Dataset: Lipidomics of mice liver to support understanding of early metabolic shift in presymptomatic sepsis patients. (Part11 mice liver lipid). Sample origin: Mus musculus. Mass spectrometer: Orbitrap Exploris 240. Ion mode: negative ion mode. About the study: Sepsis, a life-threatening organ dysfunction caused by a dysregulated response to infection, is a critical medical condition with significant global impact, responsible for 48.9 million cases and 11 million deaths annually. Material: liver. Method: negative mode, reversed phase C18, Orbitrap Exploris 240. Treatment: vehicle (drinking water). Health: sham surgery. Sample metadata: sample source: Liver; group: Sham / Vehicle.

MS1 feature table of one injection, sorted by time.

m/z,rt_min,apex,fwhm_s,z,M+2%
772.131,4.14,1.5e5,3,-,-
740.021,4.15,4.6e5,5,1,54
645.130,4.15,2.5e5,16,-,-
789.139,4.15,2.4e5,5,1,53
771.059,4.15,1.6e5,5,1,74
803.103,4.17,9.5e5,4,1,59
731.066,4.17,2.7e5,4,1,65
744.048,4.18,3.0e5,13,1,74
736.017,4.18,2.7e5,7,1,-
734.018,4.18,2.1e5,13,1,-
818.068,4.24,4.9e5,6,-,-
820.064,4.24,3.7e5,5,1,37
297.047,4.24,3.7e5,5,-,-
719.149,4.24,2.6e5,5,-,-
802.141,4.25,6.6e5,5,1,16
207.837,4.25,1.8e5,41,-,-
341.049,4.29,3.0e5,36,1,-
834.004,4.29,1.6e5,5,1,97
815.081,4.30,5.8e5,5,1,57
785.089,4.31,2.4e5,10,1,54
867.517,4.32,2.5e5,4,1,-
798.127,4.33,2.5e5,8,-,-
579.070,4.33,1.5e5,4,-,-
849.111,4.34,5.6e5,5,1,62
574.450,4.34,4.6e5,5,1,11
793.142,4.34,2.1e5,8,-,-
965.991,4.34,1.8e5,6,1,55
873.007,4.34,1.5e5,6,-,-
924.038,4.35,5.5e5,6,-,-
731.066,4.35,5.4e5,5,1,42
966.080,4.35,2.2e5,4,1,-
965.081,4.35,1.9e5,5,-,-
938.090,4.35,1.9e5,7,1,80
939.014,4.35,1.6e5,7,-,-
934.066,4.35,1.5e5,5,-,-
925.039,4.36,5.2e5,6,-,-
926.036,4.36,5.1e5,6,1,38
779.115,4.36,4.6e5,7,1,94
461.116,4.36,3.4e5,7,-,-
869.010,4.36,2.9e5,8,1,107
